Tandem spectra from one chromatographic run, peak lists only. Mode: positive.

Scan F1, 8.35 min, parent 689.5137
Ion m/z,RelativeIntensity
155.1804,8
191.0067,8
226.9513,12
238.9055,8
240.9526,8
321.1477,8
337.8266,8
351.1656,9
352.1061,8
352.7821,12
360.3138,9
376.8042,11
379.9479,9
381.3030,8
436.8768,11
448.2950,8
504.0500,9
581.9106,8
621.4153,13
623.8488,9
686.4581,11
689.5174,100

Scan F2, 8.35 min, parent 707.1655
Ion m/z,RelativeIntensity
95.0894,8
184.8894,20
214.9693,11
255.9086,8
275.9306,9
283.2679,8
284.8119,9
299.0666,8
361.9667,10
371.1611,10
455.3516,10
551.3502,8
564.6600,9
606.3553,8
643.1196,9
648.2833,9
655.5807,10
703.5263,23
704.5110,17
704.5687,14
705.5115,29
707.1685,100

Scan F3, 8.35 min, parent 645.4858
Ion m/z,RelativeIntensity
128.1461,4
133.0865,4
216.9270,5
283.2621,4
284.7850,4
336.3503,4
343.1334,4
371.1718,4
374.1238,5
374.2971,4
392.2905,5
421.2319,4
440.4994,4
452.0110,5
574.3304,4
611.4434,5
614.1187,4
642.4256,5
642.9185,5
643.1296,5
643.9628,4
645.4908,100

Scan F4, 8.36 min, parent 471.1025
Ion m/z,RelativeIntensity
99.0423,11
116.0533,100
117.0570,11
118.0497,10
128.1414,9
129.1505,11
139.0715,9
172.1158,38
172.8589,9
174.1096,12
184.8919,8
195.9816,12
204.0798,10
215.9507,12
216.9228,8
218.0647,9
236.0161,10
268.0265,9
268.0493,9
418.2181,9
469.2934,18
469.3850,16

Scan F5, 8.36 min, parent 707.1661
Ion m/z,RelativeIntensity
129.9910,15
156.9530,14
184.8810,13
211.9362,17
216.9213,16
225.0634,18
226.9681,14
281.0453,17
285.2921,13
314.2157,13
353.2757,16
358.0728,15
370.0730,13
371.1661,13
592.3843,21
703.5126,15
704.4883,16
704.5307,31
704.6644,13
705.5016,19
705.5813,14
707.1653,100

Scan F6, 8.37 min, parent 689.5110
Ion m/z,RelativeIntensity
126.1195,51
132.9968,95
133.0841,59
167.1498,62
177.0552,51
194.9687,55
198.9659,64
205.0791,54
226.9592,53
265.9646,50
297.1487,64
299.9688,57
316.0211,76
361.3304,51
374.2543,58
386.2153,51
417.2621,54
438.8337,51
537.3816,51
569.3513,62
610.4528,53
686.4400,100

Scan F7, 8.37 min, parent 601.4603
Ion m/z,RelativeIntensity
130.0591,6
158.9646,6
184.9785,5
240.9612,6
244.9948,8
273.1601,7
283.2853,7
284.8485,6
305.1826,7
354.9798,6
365.2301,8
523.7294,6
552.3782,6
569.8121,6
585.3597,5
598.4007,10
598.8696,7
598.9157,15
599.2983,7
599.4086,7
599.4451,14
601.4658,100

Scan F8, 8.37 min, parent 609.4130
Ion m/z,RelativeIntensity
124.0936,18
129.9842,20
133.9787,19
226.9472,20
238.0631,20
252.8836,20
265.9646,26
282.2678,31
283.2677,52
371.1588,32
426.8258,20
465.1333,18
498.2794,20
532.3964,22
571.4857,17
606.3873,19
606.4312,28
607.3254,20
607.4137,29
607.4516,17
607.5311,39
609.4161,100

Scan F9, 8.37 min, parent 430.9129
Ion m/z,RelativeIntensity
106.0471,20
109.0649,23
149.1263,33
158.9667,38
163.9794,26
184.8973,32
220.8007,12
226.9352,20
278.1465,26
311.2907,100
312.2920,29
313.3061,19
325.1725,24
343.1588,19
348.3400,15
365.1807,20
386.3014,20
400.1899,19
413.2104,17
415.3007,27
428.2621,18
429.3149,25

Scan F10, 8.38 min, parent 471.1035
Ion m/z,RelativeIntensity
99.0343,11
115.9669,16
116.0531,23
117.0535,16
127.0061,9
158.9642,10
172.1150,100
173.0918,9
182.1014,9
197.9725,10
200.8626,9
204.0865,14
252.9747,11
278.2129,12
284.0529,11
300.9416,9
322.0539,10
331.3024,9
381.9286,9
431.6875,10
469.3817,35
471.1078,11

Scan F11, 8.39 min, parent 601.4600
Ion m/z,RelativeIntensity
128.9515,6
129.9870,5
143.0142,5
179.0870,6
204.8340,5
240.9514,7
311.2906,5
313.8629,6
337.8591,6
353.1896,5
365.2164,5
378.1417,6
409.9760,5
441.7529,6
475.3881,6
513.2784,5
547.4308,5
598.3904,11
598.9048,20
599.3880,7
599.4495,5
601.4631,100

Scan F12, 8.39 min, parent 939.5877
Ion m/z,RelativeIntensity
158.9667,20
175.9516,9
219.1682,8
226.9526,20
300.9692,8
305.0088,9
331.8533,10
366.4445,9
439.1464,8
451.0885,10
471.2226,8
523.3812,10
607.3793,13
661.4105,15
701.4493,8
719.4743,8
831.5867,9
866.5796,8
924.8459,8
937.6523,8
938.0514,8
939.5984,100

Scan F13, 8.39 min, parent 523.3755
Ion m/z,RelativeIntensity
138.1319,63
151.0892,58
167.1086,56
184.8947,100
185.8891,55
252.8671,58
291.1987,62
298.3473,86
302.1512,49
302.7812,55
323.1549,52
329.6995,55
346.8001,48
371.1635,48
378.0101,70
385.1716,46
431.9356,59
475.1017,73
477.2864,49
498.5993,82
507.4646,52
521.3226,61

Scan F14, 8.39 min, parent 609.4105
Ion m/z,RelativeIntensity
135.0082,22
191.0560,21
221.0836,51
236.1415,23
239.0991,25
255.2305,21
267.0014,59
276.1650,33
283.2625,25
284.2676,27
286.0119,21
313.1827,26
439.7389,24
562.3018,22
576.8700,24
605.4169,22
606.2173,21
606.3936,34
606.4293,25
606.4869,24
607.5193,47
609.4156,100

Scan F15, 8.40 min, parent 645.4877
Ion m/z,RelativeIntensity
116.0556,14
123.1178,14
158.9667,16
232.0245,16
240.9585,24
299.0043,16
301.0970,15
309.1697,15
320.9048,15
346.7889,17
363.2738,17
390.1642,16
390.3018,14
405.8477,16
435.4380,16
555.7701,16
642.4171,51
642.4527,16
643.4514,21
643.5121,18
643.9150,18
645.4875,100

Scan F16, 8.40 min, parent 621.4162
Ion m/z,RelativeIntensity
116.0706,12
129.9888,15
134.9989,13
184.8918,12
185.0488,12
243.9460,20
270.9638,12
271.9968,12
311.2967,13
331.1431,14
367.1840,12
417.1807,14
437.2174,14
449.8254,12
553.4499,13
578.2332,14
579.5357,13
618.8620,13
619.4357,21
619.6941,16
619.7437,13
621.4185,100

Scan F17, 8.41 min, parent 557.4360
Ion m/z,RelativeIntensity
95.0893,6
132.9876,5
137.1069,6
156.1387,5
158.0971,6
184.8946,5
184.9761,5
195.0326,5
200.1749,6
201.1109,6
227.0581,6
270.2795,7
275.2496,6
321.2508,6
377.2095,10
462.3216,8
512.3050,6
554.3705,7
555.3910,8
555.4301,6
555.5496,6
557.4385,100

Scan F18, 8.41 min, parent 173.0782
Ion m/z,RelativeIntensity
104.9290,31
130.0614,36
131.0730,29
132.0917,34
140.0167,27
144.0781,33
145.0757,29
146.0934,34
156.0832,29
157.0858,100
159.0621,16
159.0920,59
160.0933,40
168.0775,25
171.1074,30

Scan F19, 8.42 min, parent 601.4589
Ion m/z,RelativeIntensity
107.9846,16
109.0586,14
123.0405,14
151.1015,17
158.9702,19
160.9882,17
176.1586,14
197.9761,19
224.8561,15
243.9398,15
265.9669,14
269.2498,15
329.1613,15
365.2245,24
434.8859,16
540.1766,15
598.4041,22
598.9028,16
599.3937,16
599.8979,14
599.9367,16
601.4630,100

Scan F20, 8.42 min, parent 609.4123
Ion m/z,RelativeIntensity
117.0742,42
163.0351,37
182.9538,34
215.1792,36
227.2021,33
235.0631,32
255.2261,62
267.0758,35
273.9106,33
275.8212,38
282.2793,62
283.2644,77
284.2542,35
310.3224,43
311.2973,53
322.1682,35
357.1544,35
369.2082,38
379.2766,31
606.4377,52
606.8874,59
609.4213,100

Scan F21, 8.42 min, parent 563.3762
Ion m/z,RelativeIntensity
96.0914,12
157.0852,18
158.9648,13
173.0787,16
184.8864,16
235.1028,12
235.1699,13
252.8861,15
256.2618,17
281.2990,21
284.2509,14
291.9464,13
342.2672,15
435.2761,12
482.3000,17
505.3193,14
508.2900,14
525.3157,23
560.3759,16
561.4030,47
561.5942,12
563.3787,100

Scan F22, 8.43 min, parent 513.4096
Ion m/z,RelativeIntensity
122.0974,7
132.0803,8
145.8198,10
158.9642,8
161.0791,7
184.8889,8
185.8891,10
208.8788,7
226.2521,10
228.2052,9
261.7842,9
263.9786,8
268.0135,11
328.0212,9
339.1151,11
366.8485,7
375.7884,7
377.2211,7
381.7979,8
429.3377,7
454.0948,7
513.4109,100

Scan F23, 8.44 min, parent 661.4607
Ion m/z,RelativeIntensity
121.0747,19
184.8901,17
225.0777,28
227.0821,15
252.8784,24
300.1928,15
309.2993,15
311.2906,14
320.8616,17
321.8593,14
327.0717,17
346.7927,19
371.1612,16
377.2012,16
404.2855,18
438.2293,16
498.1906,19
549.3395,33
601.4489,21
608.3951,15
655.0553,16
661.4703,100

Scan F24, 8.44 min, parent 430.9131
Ion m/z,RelativeIntensity
97.9381,30
99.0482,58
106.0615,30
135.0799,41
174.0096,36
184.8837,36
203.0944,32
214.1527,30
225.0531,31
226.9569,47
240.8072,22
273.1502,23
291.8070,38
303.1173,32
311.2992,100
312.3040,53
325.3268,26
343.8376,23
345.2488,32
399.3861,34
428.4309,27
429.3264,77

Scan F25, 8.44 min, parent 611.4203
Ion m/z,RelativeIntensity
158.9642,8
184.8783,10
217.1046,8
221.1673,9
255.2324,12
267.9972,10
282.2745,9
283.2694,14
301.2179,10
339.1738,9
343.1367,8
371.1650,9
391.2618,9
517.4082,9
520.3551,8
578.3721,8
595.3144,9
608.3851,9
609.4135,21
609.5069,10
609.6182,8
611.4254,100

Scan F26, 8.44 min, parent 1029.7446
Ion m/z,RelativeIntensity
136.0137,19
187.0823,21
195.0743,17
246.1176,17
253.0951,18
259.0989,16
277.1140,29
287.1060,38
305.0938,17
306.1158,17
346.7779,16
351.1047,25
352.8994,25
401.9557,22
430.9200,17
450.2984,16
464.9015,19
485.6935,16
832.5918,17
857.6191,41
970.7633,18
1029.7554,100

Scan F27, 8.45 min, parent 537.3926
Ion m/z,RelativeIntensity
129.9888,34
133.0910,50
137.0580,36
158.9693,33
184.8892,64
187.1014,40
190.8801,32
198.1330,28
199.1176,27
226.9473,35
232.8833,40
265.9647,35
267.2549,34
280.8618,44
282.2946,34
372.1666,27
493.2586,33
534.2581,32
534.3547,37
534.8379,43
535.3444,39
537.3972,100

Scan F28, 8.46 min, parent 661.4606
Ion m/z,RelativeIntensity
158.9567,19
161.0620,25
167.0315,23
172.1123,23
179.0718,50
187.9248,21
193.0475,19
226.9473,21
236.9773,20
253.8715,25
276.9032,23
311.2899,19
325.0936,20
371.1655,27
394.8765,24
549.3522,34
592.4335,19
601.4492,29
620.4477,21
627.9413,22
658.4495,20
661.4639,100

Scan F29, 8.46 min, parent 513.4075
Ion m/z,RelativeIntensity
116.0557,46
117.0549,61
133.0887,46
135.1146,43
141.8645,48
142.9452,49
158.9634,100
164.9212,51
172.1139,40
175.9684,45
184.8854,45
200.8655,46
221.1203,48
222.1247,40
243.1572,43
257.1069,55
273.1700,47
301.1489,60
352.1506,44
399.1873,41
474.3214,44
511.2831,41

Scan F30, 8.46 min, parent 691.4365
Ion m/z,RelativeIntensity
111.9459,24
143.0785,24
177.0958,25
184.2267,26
188.1401,24
217.1428,24
223.0911,31
226.9509,39
233.0765,34
250.9592,27
251.0941,69
254.2744,26
269.1029,34
311.2927,43
324.7492,24
331.2845,28
519.2913,28
631.4357,53
688.4841,26
688.5453,31
689.5104,61
691.4320,100

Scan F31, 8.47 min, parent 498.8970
Ion m/z,RelativeIntensity
125.0222,36
155.1059,27
158.9643,100
159.9595,28
160.9706,40
210.9985,27
218.9709,26
230.9314,25
252.8736,31
279.1600,40
284.2543,27
339.1776,30
352.0984,33
362.7469,34
378.2850,39
456.2393,34
457.3070,27
483.3672,24
496.4065,26
496.8190,25
497.2778,33
497.3781,31

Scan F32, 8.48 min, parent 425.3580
Ion m/z,RelativeIntensity
161.0059,11
170.8967,15
184.8862,12
184.9975,14
256.1632,8
257.1006,11
258.0173,13
280.1319,12
287.1307,12
301.9750,10
311.2938,13
312.2924,8
359.1886,4
359.8755,15
379.0287,18
411.2305,11
422.8058,9
423.3216,14
425.3592,100

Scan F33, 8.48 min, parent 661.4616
Ion m/z,RelativeIntensity
118.0367,14
121.1032,12
145.9593,12
147.0868,14
161.0590,12
179.0705,12
189.0571,14
207.0660,15
225.0781,60
248.1358,14
265.0826,12
283.2620,11
303.8456,12
320.8586,16
377.1882,16
380.2503,12
549.3409,28
591.4506,14
601.4500,23
658.0952,12
658.5037,13
661.4653,100

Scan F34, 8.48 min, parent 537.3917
Ion m/z,RelativeIntensity
129.9882,78
132.9877,36
155.0687,46
165.0874,48
174.9403,47
184.8862,58
205.0991,41
226.9533,31
268.8680,47
268.9626,49
283.2720,36
294.1578,42
363.8774,37
367.1003,41
371.2380,35
372.1628,41
427.2167,40
457.3539,37
461.3082,47
484.3393,34
530.6988,45
537.3923,100

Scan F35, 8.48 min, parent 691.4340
Ion m/z,RelativeIntensity
123.1200,23
158.9643,23
159.0792,22
177.0880,27
187.0765,25
189.0902,49
205.0878,91
223.0958,35
226.9544,32
233.0909,43
251.0925,100
269.1031,55
270.1128,81
309.2959,23
311.2989,60
506.8957,25
519.2870,28
575.3447,33
631.4181,48
688.4488,26
688.4903,26
689.5161,66

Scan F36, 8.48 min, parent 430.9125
Ion m/z,RelativeIntensity
121.0638,39
127.1633,24
158.9659,56
226.9533,28
243.0734,21
261.1310,28
288.2751,41
302.1549,20
302.1895,30
310.2452,29
311.2975,100
312.3015,64
313.8631,19
328.1728,23
342.2710,24
367.1880,24
370.2302,28
379.2380,29
414.3402,27
428.3158,32
429.2761,25
429.3242,81

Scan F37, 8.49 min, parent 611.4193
Ion m/z,RelativeIntensity
110.9730,9
131.9889,9
149.1336,13
184.8924,21
184.9894,11
230.9345,11
233.1751,12
233.2267,12
241.0915,9
245.7775,9
265.0275,10
267.0012,9
283.2661,32
284.2711,10
291.9465,10
310.3096,10
311.3154,9
371.1963,10
412.2442,12
433.0038,10
609.3416,11
611.4202,100

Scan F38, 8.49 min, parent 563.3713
Ion m/z,RelativeIntensity
104.9310,19
158.9671,16
184.8865,13
198.9576,15
226.9622,13
236.9896,17
245.8992,14
247.1711,13
267.2744,12
283.1313,12
296.9876,13
358.1633,12
361.8756,15
384.2155,12
391.3014,12
444.4051,13
525.3843,13
529.3150,18
532.3416,17
545.4957,15
561.3866,75
563.3775,100

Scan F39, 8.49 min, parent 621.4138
Ion m/z,RelativeIntensity
102.0579,14
123.8322,13
129.9820,14
158.9593,16
175.0325,14
177.0844,14
184.8865,11
215.9683,12
216.9229,13
226.9533,21
229.9586,14
239.1300,12
252.7597,15
283.2686,16
311.2894,14
340.3546,13
409.1505,31
561.2643,14
586.4225,16
586.9045,15
619.4269,29
621.4222,100

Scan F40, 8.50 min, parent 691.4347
Ion m/z,RelativeIntensity
123.0471,25
134.0318,27
154.1950,25
158.9665,32
159.0822,24
187.0756,41
205.0846,63
215.0696,29
223.0952,29
233.1000,25
251.0938,100
252.0969,35
253.0920,44
269.1018,52
312.2044,28
561.3679,26
631.4150,52
632.4681,35
639.3591,28
653.3166,36
689.5213,74
691.4360,88

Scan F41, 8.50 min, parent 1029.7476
Ion m/z,RelativeIntensity
122.8485,32
181.0411,30
226.9467,40
229.0841,45
245.1538,34
291.1750,30
294.9331,36
320.8621,50
333.1079,100
351.1027,46
420.8109,50
447.9154,34
476.2088,37
489.3367,32
521.1637,34
695.4647,41
855.0819,39
969.7184,52
969.7615,46
1027.7148,51
1027.7900,48
1029.7504,89

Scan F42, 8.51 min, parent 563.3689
Ion m/z,RelativeIntensity
107.9628,18
112.9019,16
140.9580,35
158.9686,44
184.8976,27
226.9542,36
228.2038,19
261.0570,14
283.2925,15
299.1902,13
310.3111,19
345.8224,16
363.7787,24
371.2072,13
444.2246,13
515.3188,19
526.3290,22
532.3644,19
546.4303,18
560.5288,33
561.3965,43
563.3743,100

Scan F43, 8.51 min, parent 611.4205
Ion m/z,RelativeIntensity
135.0059,11
158.9653,16
239.0961,11
252.8672,11
255.2380,12
256.2320,13
271.0688,11
272.1315,11
272.2628,12
272.9957,11
282.2779,21
283.2585,24
283.2628,13
284.2610,13
312.3240,11
372.1704,12
502.4601,12
519.3115,11
529.4037,12
608.3806,11
609.3561,21
611.4230,100

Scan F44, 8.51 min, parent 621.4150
Ion m/z,RelativeIntensity
158.9743,14
170.9461,15
214.1033,14
238.0632,12
240.9493,14
242.9524,13
243.1199,12
265.9614,12
278.2462,15
311.2923,12
340.3536,20
341.3694,14
354.3615,12
411.1396,13
487.3618,13
488.3289,13
618.3326,12
618.9117,17
619.3119,17
619.4115,23
619.4445,21
621.4177,100

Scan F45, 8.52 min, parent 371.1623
Ion m/z,RelativeIntensity
146.0170,40
165.1309,32
165.9734,31
193.1582,49
197.8137,17
255.2257,47
256.1727,22
283.2753,30
298.1377,22
324.3204,55
326.1531,35
351.4152,35
354.1479,35
354.3165,29
367.3062,27
368.4247,94
369.3153,33
369.4169,100
369.4268,89
371.1673,42

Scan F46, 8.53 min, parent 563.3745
Ion m/z,RelativeIntensity
198.9657,35
213.0182,35
226.9517,78
231.1036,40
240.9613,38
252.8702,35
268.8840,57
285.1070,45
309.1976,45
319.1350,35
329.1611,45
357.1391,50
366.0253,41
384.0395,35
525.0735,51
527.3381,34
527.4661,41
560.3723,41
561.3250,46
561.3856,100
561.4388,42
561.4854,49

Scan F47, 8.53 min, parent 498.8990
Ion m/z,RelativeIntensity
97.1027,74
125.0221,72
158.9624,62
182.8964,69
211.2586,43
212.0143,61
226.9511,100
279.1530,67
287.2417,56
352.2362,54
399.3858,46
442.4892,48
443.3060,59
457.3109,44
478.2432,46
496.3484,77
496.4504,52
497.1602,77
497.2824,48
497.3199,64
497.3599,57
497.3954,43

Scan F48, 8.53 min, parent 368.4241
Ion m/z,RelativeIntensity
136.0717,25
162.9969,29
165.9784,16
166.9855,22
199.9636,15
236.1567,2
241.1221,23
256.1151,8
281.0518,19
285.1306,15
297.9828,9
308.1276,22
310.9464,23
311.2062,19
324.1789,16
325.0933,13
327.1888,12
340.1199,4
368.4246,100

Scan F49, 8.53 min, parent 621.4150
Ion m/z,RelativeIntensity
129.9922,14
158.9644,17
175.0428,11
196.0344,9
206.2035,10
213.0560,9
221.1142,10
226.9492,18
227.2049,12
242.9646,16
284.2671,9
311.3026,9
537.4227,9
540.5278,9
575.0260,10
581.2712,10
588.4672,9
605.7516,9
618.4545,15
619.4071,17
619.4495,10
621.4169,100

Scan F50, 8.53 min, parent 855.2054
Ion m/z,RelativeIntensity
226.9509,43
265.9709,64
301.2107,54
319.8501,33
321.8716,32
334.9713,29
345.8184,29
345.9109,30
359.8826,29
440.1812,28
441.2946,31
451.9383,30
460.8162,29
485.8291,36
642.9368,30
800.3302,29
819.5488,36
853.0745,42
853.3361,30
853.5878,48
853.6686,30
855.2029,100

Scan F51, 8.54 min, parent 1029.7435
Ion m/z,RelativeIntensity
146.1131,24
216.9227,38
226.9500,65
237.1579,20
260.1042,20
261.1122,22
270.0831,20
278.1132,23
294.9431,20
300.9138,20
305.0974,28
327.8876,22
333.0992,30
351.1089,47
357.2708,25
365.1957,22
486.9243,29
859.7318,22
956.5814,20
969.7166,31
1027.7913,25
1029.7551,100

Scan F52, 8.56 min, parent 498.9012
Ion m/z,RelativeIntensity
118.0474,46
122.0951,50
158.9614,100
172.1164,51
182.8945,61
184.8917,89
186.0682,67
226.9507,55
252.8797,44
259.1148,52
272.1149,51
283.9320,61
304.1923,55
354.1027,50
354.1326,62
375.3103,55
412.2963,45
457.3747,45
481.4696,64
495.8474,48
496.3085,64
496.4637,50

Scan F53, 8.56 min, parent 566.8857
Ion m/z,RelativeIntensity
94.9670,21
126.0278,23
129.9864,29
134.9989,23
149.0630,28
152.9148,21
158.9684,100
182.8972,21
226.9521,60
231.0885,27
281.2854,21
282.2944,25
310.3115,27
312.3235,20
387.2249,25
435.2468,27
532.3593,24
533.3517,21
563.3763,91
563.5529,23
564.3825,34
566.8889,28

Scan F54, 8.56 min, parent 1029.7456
Ion m/z,RelativeIntensity
158.9607,33
181.0392,22
197.0920,24
226.9650,53
243.9354,23
260.9314,23
277.1017,31
305.1013,23
306.1025,22
351.1041,44
386.2112,22
401.9595,26
405.1902,22
431.9147,27
498.9102,23
581.9481,22
604.8751,22
719.5403,23
745.5052,23
1027.6785,24
1027.7777,34
1029.7551,100

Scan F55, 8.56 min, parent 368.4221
Ion m/z,RelativeIntensity
108.0032,16
117.0677,9
121.1031,20
124.9353,18
126.0635,10
172.0772,19
175.9973,20
184.8917,20
223.1402,15
230.0036,21
247.9224,13
250.9653,18
268.1567,14
268.9656,15
280.1582,15
291.0899,15
296.9976,20
318.1864,30
322.3145,18
324.3226,14
325.3214,22
368.4249,100

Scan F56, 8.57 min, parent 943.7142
Ion m/z,RelativeIntensity
146.1901,20
152.9690,20
158.9641,33
178.0895,23
216.9168,28
226.9477,38
282.9602,24
357.1429,22
365.1196,21
474.2256,19
475.1536,25
495.2413,19
607.3398,24
608.3672,20
702.4572,22
720.4856,22
721.4787,21
831.5686,24
831.5762,22
854.6273,21
939.7769,20
943.7181,100

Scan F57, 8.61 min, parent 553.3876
Ion m/z,RelativeIntensity
97.0597,20
129.9865,19
184.8865,20
215.0946,27
226.9478,26
244.8703,20
255.1670,22
256.2459,21
257.7200,24
277.0125,24
289.0765,19
298.3435,22
312.3012,19
320.8621,26
364.2381,20
379.2185,25
479.2540,20
520.3053,19
550.6345,42
551.3511,64
551.6332,59
553.3929,100

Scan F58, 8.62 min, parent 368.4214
Ion m/z,RelativeIntensity
108.0053,36
166.9852,36
184.8973,31
212.2087,35
221.1084,25
251.0916,17
280.1703,38
281.0486,31
283.2150,26
313.1758,20
324.3046,26
325.3197,28
352.1880,23
366.2738,38
368.4267,100

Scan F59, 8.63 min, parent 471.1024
Ion m/z,RelativeIntensity
112.9906,25
116.0531,48
117.0633,21
128.1435,21
129.9880,23
142.1252,21
145.0348,24
158.9673,28
160.1734,22
172.1168,100
173.1230,22
174.1077,27
180.0550,23
198.9432,22
228.9061,21
311.3009,22
399.1908,23
406.2564,20
467.8109,21
469.3782,29
469.4068,23
471.1031,32

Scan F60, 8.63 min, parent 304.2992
Ion m/z,RelativeIntensity
149.0775,35
162.1188,32
212.1707,32
212.2401,100
213.2384,42
214.2341,40
258.1353,31
262.1447,12
267.2545,29
273.1401,50
274.1443,32
274.1673,38
286.1194,40
286.1631,33
304.2957,84

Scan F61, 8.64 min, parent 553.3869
Ion m/z,RelativeIntensity
122.0973,31
129.9955,29
177.1133,57
200.8652,26
214.1147,29
226.9469,26
264.9299,26
294.9464,31
298.3507,52
349.7303,31
390.6750,27
413.2626,25
488.6803,39
499.3502,25
546.2435,26
549.3926,28
550.3736,29
550.6276,92
551.3688,100
551.4238,37
551.6315,71
553.3849,71

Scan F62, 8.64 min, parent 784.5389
Ion m/z,RelativeIntensity
100.0828,9
107.0732,31
110.1107,8
122.0961,100
123.0947,33
158.9666,8
169.0955,10
226.9521,13
242.9924,9
252.9682,7
255.1572,8
272.1673,9
300.1563,9
311.3009,10
371.2030,8
439.1961,10
439.2276,8
452.3148,9
495.2552,9
726.4704,8
734.0271,8
741.0051,8

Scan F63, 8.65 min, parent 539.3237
Ion m/z,RelativeIntensity
158.9792,11
182.8703,14
196.9747,10
200.9528,10
238.9144,14
252.8781,11
265.9612,11
282.2715,14
309.1165,12
397.1854,10
441.2151,17
441.2556,11
442.2152,20
484.7726,11
486.8432,12
497.2778,100
498.2828,60
499.3295,11
520.4185,10
537.3333,10
537.3944,27
539.3231,12

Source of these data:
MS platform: maXis
Study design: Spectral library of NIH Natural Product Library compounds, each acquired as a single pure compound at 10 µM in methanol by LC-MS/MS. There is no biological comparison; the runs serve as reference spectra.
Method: Bruker maXis qTOF, positive ESI, C18 reversed phase LC-MS/MS
Material: natural product library compound MLS000728598
Run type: standard
Title: NIH Natural Products Library
